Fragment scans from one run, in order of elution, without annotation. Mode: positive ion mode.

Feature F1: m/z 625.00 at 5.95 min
> 50 %: 557.163
20–50 %: 84.960; 149.024; 201.048; 279.093; 558.166
5–20 %: 91.055; 97.969; 98.962; 105.071; 112.113; 114.091; 207.066; 211.113; 229.048; 240.176; 244.208; 252.174; 254.191; 265.110; 301.075; 321.168; 330.207; 347.183; 349.198; 351.216; 363.143; 365.192; 389.254; 403.101; 479.156; 507.312; 519.843; 559.173; 575.890; 576.391

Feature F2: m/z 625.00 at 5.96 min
> 50 %: 84.960; 557.163
20–50 %: 149.024; 201.047; 207.065; 279.094; 558.167
5–20 %: 91.055; 97.969; 100.076; 105.070; 114.091; 140.068; 211.112; 229.048; 240.176; 244.206; 252.177; 254.191; 256.207; 280.098; 293.173; 301.076; 321.169; 330.206; 349.200; 351.215; 363.141; 365.193; 389.251; 403.100; 507.317; 513.139; 519.844; 551.346; 576.389

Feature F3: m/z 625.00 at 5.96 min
> 50 %: 84.960; 201.047; 279.094; 557.164
20–50 %: 149.024; 207.066; 229.049; 254.191; 389.251; 403.101
5–20 %: 91.054; 96.962; 97.969; 100.076; 105.070; 114.092; 140.069; 184.133; 211.113; 240.175; 244.207; 252.176; 256.207; 280.098; 301.076; 321.167; 330.207; 337.179; 347.182; 349.199; 351.213; 363.143; 513.137; 519.839; 558.167; 576.388

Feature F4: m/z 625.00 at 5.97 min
> 50 %: 84.960; 149.024; 201.047; 207.066; 279.094; 403.101; 557.163
20–50 %: 91.054; 97.970; 114.092; 184.133; 211.112; 229.048; 240.177; 254.192; 349.198; 351.214; 389.251; 513.138
5–20 %: 100.076; 112.112; 121.029; 140.068; 244.207; 252.175; 256.205; 265.107; 280.096; 301.076; 330.207; 337.177; 347.185; 363.143; 486.274; 558.163; 576.392

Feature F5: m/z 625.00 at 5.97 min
> 50 %: 84.960; 149.024; 201.047; 279.094
20–50 %: 91.054; 114.092; 184.134; 207.066; 229.048; 240.177; 244.206; 254.191; 349.197; 351.214; 366.224; 389.251; 403.100; 513.137; 557.165
5–20 %: 97.969; 98.963; 100.076; 105.070; 112.113; 140.068; 211.112; 252.175; 256.207; 265.107; 280.098; 293.174; 301.075; 337.178; 347.181; 486.273; 576.386

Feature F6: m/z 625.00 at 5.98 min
> 50 %: 84.960; 149.024; 201.047; 279.094
20–50 %: 91.055; 97.969; 114.093; 184.134; 207.066; 211.112; 229.048; 351.213; 366.226; 389.252; 403.100; 486.273; 513.139
5–20 %: 100.077; 105.070; 112.114; 140.069; 240.178; 244.208; 252.176; 254.190; 256.208; 301.076; 337.178; 347.184; 349.201; 367.181; 486.774; 519.846; 551.343; 557.169; 576.388

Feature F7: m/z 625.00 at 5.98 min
> 50 %: 84.960; 201.047; 279.094; 351.213
20–50 %: 91.055; 97.969; 114.092; 149.023; 184.134; 207.066; 211.112; 229.050; 252.176; 349.198; 366.225; 389.252; 403.101; 486.271; 513.139
5–20 %: 100.076; 240.176; 244.205; 254.190; 256.207; 265.109; 280.098; 301.078; 315.088; 337.176; 347.181; 367.180; 373.199; 486.774; 519.843; 576.385; 582.904

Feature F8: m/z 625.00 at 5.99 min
> 50 %: 84.960; 201.047; 279.095; 351.214
20–50 %: 91.054; 149.024; 207.067; 252.175; 349.196; 366.225; 367.180; 373.197; 389.251; 403.101; 486.272; 576.388
5–20 %: 97.969; 100.076; 105.071; 114.093; 119.086; 140.070; 152.108; 184.133; 211.111; 229.048; 229.143; 240.178; 244.207; 254.190; 301.076; 315.090; 337.177; 352.218; 486.770; 513.138

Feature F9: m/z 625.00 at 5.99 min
> 50 %: 84.960; 351.214
20–50 %: 201.048; 279.093; 366.224; 367.179; 373.196; 389.251
5–20 %: 91.054; 97.969; 100.076; 105.070; 114.091; 119.086; 131.086; 133.101; 149.024; 207.067; 211.113; 240.175; 244.207; 251.094; 252.175; 256.206; 265.107; 280.098; 301.077; 349.199; 352.218; 367.196; 403.100; 486.272; 486.774; 503.225; 576.385; 576.888

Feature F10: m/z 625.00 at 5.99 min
> 50 %: 351.214
20–50 %: 84.960; 201.046; 279.094; 367.180; 373.196; 389.251
5–20 %: 91.054; 93.070; 95.086; 97.969; 105.070; 114.091; 119.086; 133.101; 140.069; 149.024; 207.067; 211.111; 240.175; 244.208; 251.094; 252.176; 254.191; 256.206; 265.106; 275.202; 280.097; 301.076; 337.178; 349.199; 352.218; 366.224; 486.273; 503.225; 576.386

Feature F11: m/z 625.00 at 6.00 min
> 50 %: 351.214
20–50 %: 84.960; 201.046; 279.094; 367.181; 373.197; 389.252
5–20 %: 91.055; 95.087; 97.969; 100.076; 105.070; 107.086; 114.092; 115.055; 119.086; 149.023; 207.066; 211.113; 244.207; 251.096; 252.176; 254.191; 265.105; 275.202; 301.077; 337.177; 349.196; 352.216; 366.226; 486.273; 503.227; 537.195; 563.303; 576.385; 576.889

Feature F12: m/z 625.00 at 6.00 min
> 50 %: 84.960; 351.214
20–50 %: 149.023; 201.047; 207.066; 279.094; 367.182; 373.196; 389.251
5–20 %: 91.055; 97.969; 100.076; 105.070; 112.113; 114.092; 119.086; 133.101; 211.112; 244.207; 251.093; 252.175; 254.191; 256.206; 265.109; 275.201; 301.077; 337.177; 349.199; 352.218; 390.254; 493.169; 503.225; 563.304; 576.387; 576.887; 582.900

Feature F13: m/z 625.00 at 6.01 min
> 50 %: 84.960; 149.024; 201.047; 279.094; 351.213; 389.251
20–50 %: 91.055; 207.066; 211.112; 252.176; 265.109; 367.182; 493.168; 576.386
5–20 %: 97.970; 98.962; 100.077; 105.071; 114.092; 119.086; 121.029; 254.191; 256.207; 291.157; 301.076; 337.176; 349.200; 352.217; 373.196; 390.256; 407.169; 479.191; 503.227; 563.303; 576.887; 607.331

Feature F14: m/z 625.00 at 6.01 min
> 50 %: 84.960; 149.023; 201.047; 279.093; 389.251; 493.169
20–50 %: 207.067; 211.113; 265.109; 337.179; 351.214; 576.383
5–20 %: 91.054; 97.969; 105.070; 112.114; 114.092; 119.086; 229.049; 244.206; 252.175; 254.191; 256.208; 291.157; 301.077; 310.181; 347.183; 349.197; 367.179; 390.255; 407.169; 441.208; 494.173; 563.304; 576.888; 607.330

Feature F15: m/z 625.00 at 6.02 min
> 50 %: 84.960; 149.024; 279.095; 389.251; 493.169
20–50 %: 201.047; 207.066; 211.112; 265.108; 310.180; 351.214; 576.386
5–20 %: 91.055; 97.968; 100.077; 114.092; 121.029; 140.069; 229.047; 229.068; 244.207; 252.175; 254.193; 256.207; 291.158; 301.076; 337.181; 349.198; 390.256; 407.167; 441.209; 479.190; 494.172; 563.303; 576.887; 607.331

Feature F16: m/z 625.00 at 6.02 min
> 50 %: 389.251; 493.168
20–50 %: 84.960; 149.023; 201.047; 207.067; 265.108; 279.093; 310.180
5–20 %: 91.054; 97.969; 100.076; 112.114; 114.091; 115.055; 211.112; 229.048; 240.175; 244.207; 252.174; 254.192; 269.100; 280.098; 291.157; 301.077; 311.185; 337.177; 349.199; 351.214; 390.254; 407.170; 479.190; 494.172; 563.303; 576.383; 576.887

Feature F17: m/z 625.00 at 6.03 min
> 50 %: 389.251; 493.169
20–50 %: 84.960; 149.023; 201.047; 207.066; 265.108; 279.095; 310.181; 494.173
5–20 %: 91.055; 97.969; 100.077; 112.113; 114.092; 171.067; 211.112; 229.050; 229.070; 244.207; 252.175; 269.101; 280.099; 291.157; 301.076; 311.185; 337.179; 349.197; 351.213; 390.257; 407.168; 563.306; 576.387; 576.887; 582.902; 601.189

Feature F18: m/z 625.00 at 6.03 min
> 50 %: 389.252; 493.168
20–50 %: 84.960; 149.023; 201.047; 207.066; 265.108; 279.094; 310.181; 494.172; 601.190
5–20 %: 91.055; 97.969; 100.076; 107.085; 114.091; 171.066; 211.113; 229.069; 252.178; 266.172; 269.101; 280.098; 291.158; 301.075; 311.183; 337.176; 349.198; 351.214; 390.255; 407.168; 424.173; 576.381; 576.888; 602.193
≤ 5 %: 244.207

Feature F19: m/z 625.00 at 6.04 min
> 50 %: 389.251; 493.168; 601.190
20–50 %: 84.960; 149.023; 201.047; 265.108; 279.094; 310.181; 494.172
5–20 %: 81.070; 91.055; 97.969; 114.092; 207.066; 211.113; 229.070; 266.174; 269.101; 282.139; 291.157; 337.175; 349.199; 351.212; 390.255; 407.170; 424.175; 471.184; 576.385; 576.887; 602.193
≤ 5 %: 79.055; 171.066; 244.207; 256.206; 301.076

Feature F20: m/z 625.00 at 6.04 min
> 50 %: 493.169; 601.189
20–50 %: 84.960; 149.024; 265.109; 279.094; 389.251; 494.172; 602.194
5–20 %: 91.055; 97.969; 114.092; 201.047; 207.066; 211.112; 229.069; 266.174; 269.100; 282.139; 291.157; 301.077; 310.180; 337.179; 349.200; 351.214; 390.255; 424.176; 576.383
≤ 5 %: 81.070; 95.086; 105.071; 107.086; 121.102; 180.175; 407.168; 563.306

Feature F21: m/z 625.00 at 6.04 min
> 50 %: 493.169; 601.190
20–50 %: 84.960; 265.108; 279.094; 389.251; 494.173; 602.193
5–20 %: 91.055; 97.969; 149.024; 201.047; 207.066; 211.113; 229.070; 266.175; 269.100; 282.139; 310.180; 337.178; 338.212; 349.198; 390.255; 424.175; 576.385; 603.198
≤ 5 %: 81.070; 93.071; 95.086; 114.092; 171.066; 180.175; 291.158; 301.077; 351.214; 471.184

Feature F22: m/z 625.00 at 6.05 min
> 50 %: 493.168; 601.189
20–50 %: 389.251; 602.193
5–20 %: 84.960; 91.056; 149.024; 201.047; 207.066; 211.112; 265.108; 266.174; 269.101; 279.094; 337.179; 390.256; 494.172; 603.195
≤ 5 %: 81.070; 95.086; 97.969; 105.070; 114.091; 115.054; 171.066; 180.176; 229.069; 256.208; 282.139; 301.077; 310.180; 338.212; 349.198; 351.212; 471.184; 576.384

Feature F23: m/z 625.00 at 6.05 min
> 50 %: 493.168; 601.190
20–50 %: 389.251; 602.193
5–20 %: 84.960; 149.024; 201.047; 207.066; 211.112; 265.108; 266.175; 279.094; 337.179; 494.171
≤ 5 %: 91.054; 105.070; 114.092; 222.128; 269.100; 338.211; 349.200; 351.215; 390.255; 508.286; 603.195

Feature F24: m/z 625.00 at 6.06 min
> 50 %: 601.189
20–50 %: 389.251; 493.168; 602.193
5–20 %: 84.960; 149.024; 201.047; 207.066; 211.112; 265.108; 279.094; 494.172; 603.196
≤ 5 %: 222.128; 266.175; 269.100; 337.176; 390.255; 617.166

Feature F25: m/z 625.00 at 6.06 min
> 50 %: 601.189
20–50 %: 389.251; 493.168; 602.193
5–20 %: 84.960; 149.024; 201.047; 207.066; 211.113; 265.108; 279.094; 337.178; 494.172; 603.196
≤ 5 %: 222.128; 254.191; 269.099; 390.256; 483.127; 508.284

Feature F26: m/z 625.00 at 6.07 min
> 50 %: 493.169; 601.189
20–50 %: 389.251; 602.193
5–20 %: 84.960; 149.023; 201.047; 207.066; 211.112; 265.107; 279.094; 337.179; 494.173; 603.198
≤ 5 %: 97.969; 222.128; 229.069; 254.192; 269.100; 340.227; 390.256; 427.266; 508.284

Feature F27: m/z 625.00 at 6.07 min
> 50 %: 493.169; 601.189
20–50 %: 389.251; 602.193
5–20 %: 84.960; 149.024; 201.047; 207.066; 211.112; 222.126; 265.108; 269.099; 279.094; 337.178; 340.227; 427.267; 494.173; 603.197
≤ 5 %: 91.054; 97.970; 105.071; 114.092; 229.067; 254.192; 301.076; 349.198; 351.215; 390.254; 412.285; 483.126; 508.282; 576.387

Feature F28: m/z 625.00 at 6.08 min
> 50 %: 493.168; 601.189
20–50 %: 84.960; 201.047; 279.094; 337.179; 389.251; 602.194
5–20 %: 91.054; 97.969; 105.070; 114.092; 149.023; 171.066; 207.065; 211.112; 222.129; 229.069; 254.193; 265.108; 269.100; 301.076; 340.227; 349.198; 351.214; 390.255; 412.286; 427.268; 479.193; 494.172; 508.285; 576.384
≤ 5 %: 100.076; 229.140; 495.176; 603.195

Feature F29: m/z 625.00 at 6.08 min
> 50 %: 493.168; 601.189
20–50 %: 84.960; 201.047; 211.112; 279.094; 337.177; 389.251; 494.172
5–20 %: 91.055; 97.969; 114.092; 149.024; 207.066; 222.128; 229.069; 254.192; 265.107; 269.100; 301.077; 340.228; 349.199; 351.215; 390.254; 412.286; 427.267; 479.190; 576.382; 602.193
≤ 5 %: 105.070; 115.055; 140.069; 223.133; 252.176; 256.207; 341.234

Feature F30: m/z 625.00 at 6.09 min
> 50 %: 493.168
20–50 %: 84.960; 201.047; 211.112; 279.094; 337.178; 389.251; 601.192
5–20 %: 77.040; 91.055; 97.969; 100.076; 105.071; 114.092; 140.069; 149.025; 207.066; 222.127; 229.069; 254.191; 256.205; 265.108; 269.101; 301.077; 338.182; 340.228; 349.199; 351.213; 390.253; 412.286; 427.266; 479.192; 494.173; 576.384; 602.194
≤ 5 %: 353.173

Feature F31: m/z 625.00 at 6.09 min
> 50 %: 493.168
20–50 %: 84.960; 201.047; 211.112; 222.128; 279.094; 337.178; 389.251
5–20 %: 77.039; 91.055; 97.969; 100.076; 105.070; 112.112; 114.091; 149.024; 171.067; 207.065; 207.104; 223.131; 229.143; 236.144; 252.175; 256.206; 265.107; 269.100; 301.075; 340.229; 349.200; 351.215; 390.255; 412.285; 427.268; 494.172; 576.384; 601.189

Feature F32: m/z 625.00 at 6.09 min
> 50 %: 84.960; 337.179; 493.169
20–50 %: 201.047; 207.067; 211.112; 222.128; 265.109; 279.094; 389.252; 412.286; 494.174
5–20 %: 91.055; 97.969; 100.076; 105.071; 114.092; 149.023; 207.105; 212.116; 223.129; 244.209; 247.060; 252.174; 256.209; 269.100; 280.098; 301.075; 338.185; 340.229; 349.199; 351.214; 353.173; 413.291; 576.386; 601.194

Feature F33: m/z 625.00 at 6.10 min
> 50 %: 84.960; 279.094; 337.178; 493.168
20–50 %: 201.047; 207.066; 211.112; 222.128; 389.252; 412.285; 494.174
5–20 %: 91.055; 97.969; 98.961; 100.076; 112.113; 114.092; 140.070; 149.025; 207.103; 212.115; 221.118; 247.060; 256.205; 265.109; 269.101; 280.096; 301.077; 338.182; 347.185; 349.195; 351.217; 413.287; 441.210; 576.385; 582.900

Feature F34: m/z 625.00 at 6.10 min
> 50 %: 84.960; 201.047; 211.111; 279.094; 337.178; 493.169
20–50 %: 114.092; 149.024; 207.067; 222.129; 389.251; 412.285; 441.211; 494.172
5–20 %: 91.054; 97.970; 98.962; 100.077; 105.068; 112.112; 140.067; 229.068; 244.207; 247.059; 252.174; 256.207; 265.110; 269.101; 301.076; 338.181; 349.198; 351.214; 387.235; 409.254; 413.291; 576.387

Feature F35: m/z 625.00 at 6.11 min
> 50 %: 84.960; 201.047; 211.112; 279.094; 337.178; 493.168
20–50 %: 114.092; 149.024; 207.067; 222.129; 389.251; 412.287; 441.210
5–20 %: 91.055; 97.968; 98.962; 100.076; 105.071; 112.112; 115.055; 140.068; 207.103; 240.174; 247.060; 256.209; 258.222; 265.109; 269.099; 280.097; 301.076; 338.183; 349.199; 351.213; 494.173; 576.383; 619.436

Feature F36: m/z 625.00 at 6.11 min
> 50 %: 84.960; 201.047; 211.112; 279.093; 337.179; 493.169
20–50 %: 114.093; 149.024; 207.065; 222.127; 301.077; 389.251; 441.209
5–20 %: 91.055; 97.970; 100.077; 112.114; 115.055; 128.063; 140.067; 229.141; 240.174; 256.205; 265.108; 280.097; 338.181; 349.198; 351.213; 369.172; 387.235; 409.249; 412.285; 494.175; 576.384; 607.337; 619.440

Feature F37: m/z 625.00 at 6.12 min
> 50 %: 84.960; 201.046; 279.094; 493.168
20–50 %: 97.969; 114.092; 207.065; 211.112; 222.129; 337.178; 389.249; 619.442
5–20 %: 91.055; 100.076; 105.069; 112.112; 115.054; 140.068; 149.022; 240.176; 252.175; 256.207; 265.108; 280.098; 301.075; 349.200; 351.214; 369.167; 380.182; 387.235; 416.316; 427.266; 441.208; 494.172; 576.384; 607.330

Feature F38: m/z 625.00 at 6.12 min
> 50 %: 84.960; 201.047; 279.094; 493.169
20–50 %: 97.969; 114.092; 207.066; 211.112; 337.178; 607.333; 619.440
5–20 %: 91.055; 98.963; 100.077; 112.112; 115.055; 140.067; 149.023; 240.176; 252.174; 254.192; 256.206; 265.109; 280.098; 301.075; 307.189; 349.200; 351.214; 369.169; 387.233; 389.250; 427.264; 433.279; 441.211; 506.357; 576.386

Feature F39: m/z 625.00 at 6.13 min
> 50 %: 84.960; 201.047; 279.094
20–50 %: 91.055; 97.969; 114.091; 207.066; 211.112; 337.179; 369.167; 493.168; 506.359; 607.330
5–20 %: 98.962; 100.077; 112.113; 149.024; 222.129; 229.140; 240.174; 252.173; 254.192; 256.206; 265.108; 280.098; 301.076; 315.120; 349.199; 351.213; 387.236; 389.250; 441.212; 455.352; 530.299; 576.388; 619.440

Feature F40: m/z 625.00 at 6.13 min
> 50 %: 84.960; 201.047; 279.094
20–50 %: 97.969; 114.091; 207.065; 211.111; 369.168; 455.353; 493.170; 506.357; 530.297; 607.329
5–20 %: 91.055; 98.963; 100.075; 105.070; 112.114; 115.055; 140.068; 149.024; 240.175; 254.191; 256.207; 265.106; 280.097; 301.075; 337.178; 349.198; 365.190; 387.234; 389.249; 456.356; 473.360; 563.305; 576.383

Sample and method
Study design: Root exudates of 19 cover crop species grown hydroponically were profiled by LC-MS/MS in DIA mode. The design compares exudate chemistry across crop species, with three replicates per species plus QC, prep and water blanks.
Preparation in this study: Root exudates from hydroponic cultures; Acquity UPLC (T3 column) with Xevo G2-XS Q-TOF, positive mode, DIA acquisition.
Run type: pooled QC
Method: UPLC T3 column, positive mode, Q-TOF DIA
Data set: CoverCrop RootExudates LCMS/MS DIA
